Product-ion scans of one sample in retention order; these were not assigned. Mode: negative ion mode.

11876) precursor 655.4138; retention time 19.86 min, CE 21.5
ProductMz:
112.9842,69.8794,68.9942,559.5013,91.9090,201.0398,156.0537,403.0268
Abund:
999,330,145,53,52,48,44,43

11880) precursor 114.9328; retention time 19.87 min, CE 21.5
ProductMz:
114.9328,99.9244,68.9943,97.9299,71.0517,112.9839,59.0485,96.8550
Abund:
999,603,159,102,27,8,8,7

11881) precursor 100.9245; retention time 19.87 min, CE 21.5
ProductMz:
100.9321,99.9244,100.9246,100.9672,100.8999
Abund:
999,274,253,7,6

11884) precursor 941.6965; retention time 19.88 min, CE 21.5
ProductMz:
163.0326,941.6979
Abund:
999,38

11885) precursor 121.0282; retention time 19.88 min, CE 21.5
ProductMz:
121.0282,94.0285
Abund:
999,49

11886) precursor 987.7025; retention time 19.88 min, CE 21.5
ProductMz:
163.0325,941.6924,797.5925,351.3050,71.9161
Abund:
999,103,24,21,18

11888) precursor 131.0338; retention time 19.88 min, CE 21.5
ProductMz:
113.9249,99.9244,87.0438,85.0644,98.9378,131.0338,50.0618
Abund:
999,206,203,87,72,72,24

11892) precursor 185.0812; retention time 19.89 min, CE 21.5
ProductMz:
156.8938,140.8989,141.0908,185.0814,125.0959,138.8889,123.0805,97.0645,68.9562
Abund:
999,605,471,345,109,82,80,56,51

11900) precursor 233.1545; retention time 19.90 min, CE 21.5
ProductMz:
233.1540,188.9420,200.9392,83.0486,201.9401,103.0933,156.1212,118.0079,57.9404
Abund:
999,19,17,13,12,12,10,10,9

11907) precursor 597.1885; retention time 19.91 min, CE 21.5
ProductMz:
158.9744,115.9194,100.9320,112.9839,442.3917,510.6841,196.0480,365.8155
Abund:
999,533,191,131,59,50,49,48

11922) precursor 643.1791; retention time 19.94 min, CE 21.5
ProductMz:
158.9745,115.9193,100.9322,338.9361,267.8669,53.0090,95.9461,116.0285,109.8435
Abund:
999,437,206,37,32,31,31,30,27

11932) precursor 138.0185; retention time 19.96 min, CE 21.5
ProductMz:
138.0184,108.0201,111.0073,109.8955,121.1540
Abund:
999,112,26,23,18

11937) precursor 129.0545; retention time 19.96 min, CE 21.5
ProductMz:
99.9245,85.0279,84.9372,112.1086
Abund:
999,638,430,171

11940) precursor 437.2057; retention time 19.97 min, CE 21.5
ProductMz:
112.9843,69.8502,69.8544,68.9944,184.2674,243.1246,87.3366,70.6535,113.5120,146.6533,68.1542,55.7264
Abund:
999,278,131,70,42,41,40,38,37,37,36,35

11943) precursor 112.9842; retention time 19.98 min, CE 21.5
ProductMz:
68.9942,112.9842,59.0488
Abund:
999,97,11

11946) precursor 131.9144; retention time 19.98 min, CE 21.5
ProductMz:
115.9193,99.9244,100.9322
Abund:
999,70,60

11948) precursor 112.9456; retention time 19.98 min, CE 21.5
ProductMz:
68.9942,59.0488
Abund:
999,15

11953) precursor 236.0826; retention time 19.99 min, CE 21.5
ProductMz:
178.0398,176.0242,70.0402,174.0090,91.9299,236.0830,103.9188,204.9402,70.0443,203.9406,145.9297,140.9460,58.0846
Abund:
999,778,508,258,243,219,181,179,174,133,99,78,63

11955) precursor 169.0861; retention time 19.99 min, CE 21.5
ProductMz:
125.0959,169.0860,70.8835,125.0599,71.0488,97.0642,126.0992,154.0778,83.0491,60.8945
Abund:
999,384,196,89,85,79,61,53,50,47

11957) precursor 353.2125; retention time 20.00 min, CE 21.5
ProductMz:
353.2123,71.0589,71.0540,71.0622,288.8273,178.8652,62.9698,93.9963,118.0018,54.9244
Abund:
999,73,61,52,28,26,25,25,23,21

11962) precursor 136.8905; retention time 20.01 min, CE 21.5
ProductMz:
136.8906,93.0331,70.0365,70.0323,99.9619
Abund:
999,147,83,24,15

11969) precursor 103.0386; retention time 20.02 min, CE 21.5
ProductMz:
57.0331,100.9245,59.0487,103.0386,99.9244
Abund:
999,514,336,262,230

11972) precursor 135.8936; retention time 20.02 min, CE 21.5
ProductMz:
135.8936,93.0332,99.9249
Abund:
999,78,40

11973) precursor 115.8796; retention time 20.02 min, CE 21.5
ProductMz:
99.9243,115.8824,71.0583
Abund:
999,51,50

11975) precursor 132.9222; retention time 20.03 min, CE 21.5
ProductMz:
115.9193,132.9221,100.9322,116.9195,71.0505
Abund:
999,200,100,49,19

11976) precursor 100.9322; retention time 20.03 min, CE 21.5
ProductMz:
100.9321,99.9243,100.9246,100.9007
Abund:
999,234,228,5

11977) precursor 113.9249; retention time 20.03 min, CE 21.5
ProductMz:
113.9249,68.9942,69.9976,97.9298,59.0487
Abund:
999,372,330,108,19

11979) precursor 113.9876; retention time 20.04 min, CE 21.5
ProductMz:
68.9943,69.9976,97.9299,113.9878,59.0488
Abund:
999,863,384,177,23

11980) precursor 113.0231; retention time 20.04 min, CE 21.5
ProductMz:
68.9942,69.8834,59.0488
Abund:
999,16,12

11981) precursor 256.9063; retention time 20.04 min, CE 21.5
ProductMz:
198.8637,210.9496,162.8874,97.9300,88.0240
Abund:
999,29,29,15,15

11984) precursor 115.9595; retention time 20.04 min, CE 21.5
ProductMz:
99.9243,97.9297
Abund:
999,49

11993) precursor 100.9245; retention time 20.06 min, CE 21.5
ProductMz:
100.9321,99.9243,100.9246,100.9672,100.9003
Abund:
999,275,251,8,6

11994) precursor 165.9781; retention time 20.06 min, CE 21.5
ProductMz:
165.9781,134.0054
Abund:
999,13

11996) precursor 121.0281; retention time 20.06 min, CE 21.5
ProductMz:
121.0282,94.0283,70.9898,113.0970
Abund:
999,37,23,22

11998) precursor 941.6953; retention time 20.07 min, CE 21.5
ProductMz:
163.0325,941.7000
Abund:
999,41

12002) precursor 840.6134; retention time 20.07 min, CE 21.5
ProductMz:
840.6127,279.2330,339.3266,70.9489,578.3824,81.0304,343.3816
Abund:
999,784,221,149,46,33,31

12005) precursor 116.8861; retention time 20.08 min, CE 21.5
ProductMz:
99.9243,100.9244,116.8836
Abund:
999,128,49

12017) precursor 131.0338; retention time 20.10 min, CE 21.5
ProductMz:
113.9248,99.9243,87.0437,85.0644,131.0339,59.0123,98.9373,127.0588,86.9720
Abund:
999,271,236,68,49,38,31,28,27

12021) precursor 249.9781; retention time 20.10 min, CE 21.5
ProductMz:
71.0551,71.0597,103.9188,80.0445,112.9842,87.9025,71.0627,213.1193,89.0694
Abund:
999,677,612,370,358,302,290,273,253

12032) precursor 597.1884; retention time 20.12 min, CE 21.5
ProductMz:
158.9745,115.9193,100.9322,112.9842,420.2233,79.9746,553.9352,464.3518,443.4386,279.7107,401.8006
Abund:
999,471,167,148,44,38,38,36,35,33,32

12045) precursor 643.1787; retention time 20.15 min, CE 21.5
ProductMz:
158.9745,115.9193,100.9322,50.0511,419.7585,460.2048,350.3148,263.7133,53.0728,55.9318
Abund:
999,517,227,32,31,29,28,26,26,26

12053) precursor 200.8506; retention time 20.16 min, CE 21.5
ProductMz:
99.9243,156.8941,71.0557,158.8924
Abund:
999,163,84,75

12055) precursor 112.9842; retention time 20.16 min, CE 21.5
ProductMz:
68.9942,112.9842,70.6822,59.0487
Abund:
999,98,15,10

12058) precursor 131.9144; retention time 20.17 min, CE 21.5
ProductMz:
115.9193,99.9243,100.9322
Abund:
999,67,58

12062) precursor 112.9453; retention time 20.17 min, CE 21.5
ProductMz:
68.9942,59.0487
Abund:
999,14

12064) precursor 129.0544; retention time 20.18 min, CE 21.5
ProductMz:
99.9243,71.0289,85.0281,84.9369,129.0542,65.0001
Abund:
999,863,578,298,206,179

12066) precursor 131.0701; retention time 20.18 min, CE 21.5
ProductMz:
113.9248,99.9243,87.0437,131.0699,85.0643,98.9375,94.9134,124.9716
Abund:
999,291,234,156,99,61,26,26

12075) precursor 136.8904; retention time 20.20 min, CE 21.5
ProductMz:
136.8905,93.0330,57.0221,109.0282
Abund:
999,167,13,12

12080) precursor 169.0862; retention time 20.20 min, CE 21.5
ProductMz:
125.0959,169.0860,70.0312,70.0355,125.0595,71.0486,97.0642,91.9739,56.9763,132.0538
Abund:
999,450,243,216,116,88,67,51,43,42

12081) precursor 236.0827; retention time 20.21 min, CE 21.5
ProductMz:
176.0244,178.0401,70.9097,103.9186,174.0085,236.0830,70.9140,91.9299,203.9403,204.9397,145.9296,199.8516
Abund:
999,966,368,318,282,261,184,179,179,177,108,86

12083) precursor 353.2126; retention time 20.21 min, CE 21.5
ProductMz:
353.2124,68.9152,68.9111,322.8924
Abund:
999,526,89,21

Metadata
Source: Solanum lycopersicum
Instrument: Thermo Q Exactive Plus Orbitrap
Extract: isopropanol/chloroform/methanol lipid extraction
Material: roots
Method: C30 reversed phase, negative mode
Strain: Moneymaker
Treatment: control (no waterlogging)
Sample: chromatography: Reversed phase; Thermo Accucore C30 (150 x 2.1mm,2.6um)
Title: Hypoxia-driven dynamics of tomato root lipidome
